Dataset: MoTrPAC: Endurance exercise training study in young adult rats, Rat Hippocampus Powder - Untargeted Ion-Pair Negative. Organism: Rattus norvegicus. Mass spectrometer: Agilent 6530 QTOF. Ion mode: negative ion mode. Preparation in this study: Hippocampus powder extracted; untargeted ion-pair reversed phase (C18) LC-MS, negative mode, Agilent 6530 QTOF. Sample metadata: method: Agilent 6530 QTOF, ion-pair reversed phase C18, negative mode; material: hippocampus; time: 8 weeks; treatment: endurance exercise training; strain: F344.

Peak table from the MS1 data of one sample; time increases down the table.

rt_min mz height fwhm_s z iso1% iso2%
13.70 862.069 1.3e3 7 - - -
13.70 898.072 1.2e3 11 - - -
13.70 916.076 1.1e3 16 - - -
13.72 713.030 2.9e3 18 - - -
13.72 849.054 2.6e3 42 - - -
13.72 770.053 2.2e3 44 - - -
13.72 700.032 2.1e3 14 - - -
13.72 754.050 2.1e3 35 - - -
13.72 798.054 2.0e3 41 - - -
13.72 746.042 2.0e3 37 - - -
13.72 780.052 1.9e3 18 - - -
13.72 772.062 1.9e3 4 - - -
13.72 704.045 1.9e3 26 - - -
13.72 853.058 1.8e3 18 - - -
13.72 685.026 1.8e3 17 - - -
13.72 768.052 1.8e3 34 - - -
13.72 682.035 1.7e3 9 - - -
13.72 736.046 1.6e3 16 - - -
13.72 666.031 1.5e3 16 - - -
13.72 909.069 1.4e3 8 1 81 -
13.72 894.073 1.4e3 15 - - -
13.72 646.033 1.4e3 8 - - -
13.72 882.069 1.4e3 21 - - -
13.72 591.018 1.4e3 11 - - -
13.72 912.072 1.2e3 9 - - -
13.72 652.031 1.2e3 18 - - -
13.74 826.786 4.5e3 44 - - -
13.74 829.050 2.2e3 16 1 73 -
13.74 851.054 2.1e3 19 - - -
13.74 599.014 2.1e3 40 - - -
13.74 847.051 2.0e3 20 - - -
13.74 776.054 1.8e3 28 - - -
13.74 627.016 1.7e3 23 - - -
13.74 878.064 1.5e3 11 - - -
13.74 706.037 1.5e3 24 - - -
13.74 500.252 1.5e3 4 - - -
13.74 838.057 1.5e3 6 - - -
13.74 902.064 1.3e3 7 - - -
13.74 686.054 1.3e3 8 - - -
13.74 658.033 1.2e3 7 - - -
13.75 757.524 3.6e3 4 1 50 -
13.75 571.854 3.2e3 58 - - -
13.75 868.066 2.6e3 45 - - -
13.75 869.054 2.2e3 8 - - -
13.75 605.009 2.2e3 14 - - -
13.75 824.057 2.0e3 22 - - -
13.75 740.045 1.9e3 42 - - -
13.75 764.052 1.8e3 28 - - -
13.75 840.055 1.8e3 18 2 57 -
13.75 816.056 1.8e3 25 - - -
13.75 702.038 1.7e3 41 - - -
13.75 778.044 1.7e3 22 - - -
13.75 834.064 1.6e3 12 - - -
13.75 913.069 1.6e3 6 - - -
13.75 645.023 1.6e3 15 - - -
13.75 437.254 1.5e3 6 - - -
13.75 955.046 1.1e3 9 - - -
13.77 838.543 5.2e3 9 1 47 20
13.77 683.025 2.0e3 13 - - -
13.77 817.058 2.0e3 14 - - -
13.77 995.658 1.9e3 5 - - -
13.77 835.566 1.9e3 8 1 66 -
13.77 723.030 1.8e3 19 - - -
13.77 762.043 1.6e3 27 - - -
13.77 890.062 1.5e3 27 - - -
13.77 884.060 1.3e3 12 - - -
13.79 141.017 5.2e3 8 - - -
13.79 525.343 3.7e3 6 1 53 -
13.79 401.899 3.3e3 54 - - -
13.79 803.056 2.4e3 9 1 81 -
13.79 796.496 2.2e3 7 1 69 -
13.79 792.047 2.0e3 27 - - -
13.79 679.041 1.9e3 6 - - -
13.79 760.046 1.9e3 13 - - -
13.79 782.481 1.9e3 6 - - -
13.79 845.070 1.9e3 15 - - -
13.79 748.044 1.7e3 21 - - -
13.79 880.071 1.7e3 18 - - -
13.79 593.029 1.7e3 4 - - -
13.79 899.057 1.5e3 12 - - -
13.79 832.592 1.4e3 5 - - -
13.79 793.522 1.4e3 6 - - -
13.79 63.993 1.3e3 13 - - -
13.79 223.020 1.2e3 5 - - -
13.80 687.020 2.2e3 16 - - -
13.80 691.029 1.9e3 9 - - -
13.80 832.064 1.7e3 4 - - -
13.80 804.527 1.6e3 5 - - -
13.80 850.066 1.5e3 41 - - -
13.80 611.019 1.5e3 6 - - -
13.80 589.013 1.4e3 22 - - -
13.80 888.055 1.2e3 26 - - -
13.82 699.028 1.9e3 8 - - -
13.82 790.048 1.8e3 15 - - -
13.82 834.057 1.7e3 13 - - -
13.82 808.064 1.7e3 6 - - -
13.82 856.064 1.6e3 10 - - -
13.82 896.073 1.4e3 22 - - -
13.82 877.071 1.3e3 12 - - -
13.82 603.015 1.2e3 10 - - -
13.82 601.018 1.1e3 6 - - -
13.84 647.023 2.1e3 12 1 55 -
13.84 900.068 1.9e3 28 - - -
13.84 756.054 1.7e3 17 - - -
13.84 703.030 1.5e3 10 3 78 -
13.84 738.036 1.4e3 12 - - -
13.84 1122.999 1.3e3 50 - - -
13.84 593.020 1.3e3 5 - - -
13.85 496.308 2.8e3 8 - - -
13.85 663.019 2.0e3 11 - - -
13.85 822.066 1.6e3 6 - - -
13.85 710.035 1.4e3 13 - - -
13.85 895.062 1.3e3 8 - - -
13.85 596.002 1.1e3 20 - - -
13.87 761.032 1.9e3 11 - - -
13.87 814.056 1.5e3 13 - - -
13.87 836.068 1.3e3 18 - - -
13.89 844.060 1.8e3 46 - - -
13.89 514.360 1.7e3 5 - - -
13.89 784.051 1.6e3 14 - - -
13.89 287.121 1.6e3 4 - - -
13.89 551.326 1.3e3 4 - - -
13.89 1117.045 1.3e3 11 - - -
13.90 854.056 1.7e3 4 - - -
13.90 874.062 1.6e3 23 - - -
13.90 724.050 1.3e3 18 - - -
13.90 830.070 1.2e3 14 - - -
13.90 1003.048 1.1e3 14 - - -
13.92 806.062 1.7e3 8 - - -
13.92 886.069 1.5e3 34 - - -
13.92 826.048 1.5e3 8 - - -
13.92 735.037 1.4e3 7 - - -
13.92 767.041 1.4e3 5 - - -
13.92 858.065 1.3e3 12 - - -
13.92 856.043 1.3e3 6 - - -
13.92 937.040 1.2e3 23 - - -
13.92 680.019 1.1e3 7 - - -
13.94 836.054 2.0e3 33 - - -
13.94 838.055 1.6e3 16 - - -
13.94 426.260 1.5e3 4 - - -
13.94 764.037 1.2e3 15 - - -
13.95 473.221 2.0e3 25 - - -
13.95 882.074 1.6e3 13 - - -
13.95 852.058 1.6e3 6 - - -
13.95 818.048 1.5e3 15 - - -
13.95 1169.044 1.3e3 9 - - -
13.95 892.060 1.3e3 47 - - -
13.95 490.239 1.3e3 4 - - -
13.95 830.142 1.3e3 9 - - -
13.95 915.118 1.2e3 9 - - -
13.95 867.051 1.1e3 6 - - -
13.95 469.275 1.1e3 11 - - -
13.97 675.019 1.9e3 8 - - -
13.97 744.034 1.6e3 6 - - -
13.97 880.057 1.3e3 10 - - -
13.97 546.266 1.2e3 11 - - -
13.99 411.249 4.0e3 6 - - -
13.99 468.254 2.2e3 5 - - -
13.99 1038.023 1.9e3 41 - - -
13.99 1185.064 1.5e3 7 - - -
13.99 800.045 1.2e3 10 - - -
13.99 1173.045 1.2e3 8 - - -
13.99 941.032 1.2e3 14 - - -
13.99 809.033 1.1e3 9 - - -
13.99 776.041 1.1e3 7 - - -
14.00 231.944 2.0e3 25 - - -
14.00 834.046 1.7e3 12 - - -
14.00 695.023 1.5e3 7 - - -
14.00 790.047 1.4e3 10 - - -
14.00 886.046 1.2e3 7 - - -
14.00 758.041 1.2e3 7 - - -
14.00 401.337 1.2e3 5 - - -
14.00 816.072 1.1e3 9 - - -
14.02 112.986 1.8e3 11 - - -
14.02 1049.044 1.3e3 9 - - -
14.04 1081.718 5.0e3 20 - - -
14.04 484.277 2.5e3 12 - - -
14.04 472.256 1.9e3 20 - - -
14.04 1151.054 1.7e3 13 - - -
14.04 1117.048 1.7e3 7 - - -
14.04 1159.056 1.6e3 14 - - -
14.04 1035.050 1.4e3 11 - - -
14.04 1045.059 1.3e3 11 - - -
14.04 833.059 1.2e3 7 - - -
14.04 494.296 1.2e3 8 - - -
14.04 402.297 1.2e3 16 - - -
14.04 757.029 1.1e3 6 - - -
14.04 1022.066 1.1e3 8 - - -
14.05 868.063 2.2e3 9 - - -
14.05 1189.059 1.9e3 16 - - -
14.05 1139.054 1.7e3 17 - - -
14.05 1193.063 1.7e3 16 - - -
14.05 1058.059 1.5e3 12 - - -
14.05 1017.043 1.3e3 6 - - -
14.05 1081.046 1.3e3 22 - - -
14.05 826.032 1.2e3 7 - - -
14.05 1158.072 1.1e3 12 - - -
14.07 1166.694 4.2e3 17 - - -
14.07 391.289 3.0e3 16 - - -
14.07 389.309 2.3e3 16 - - -
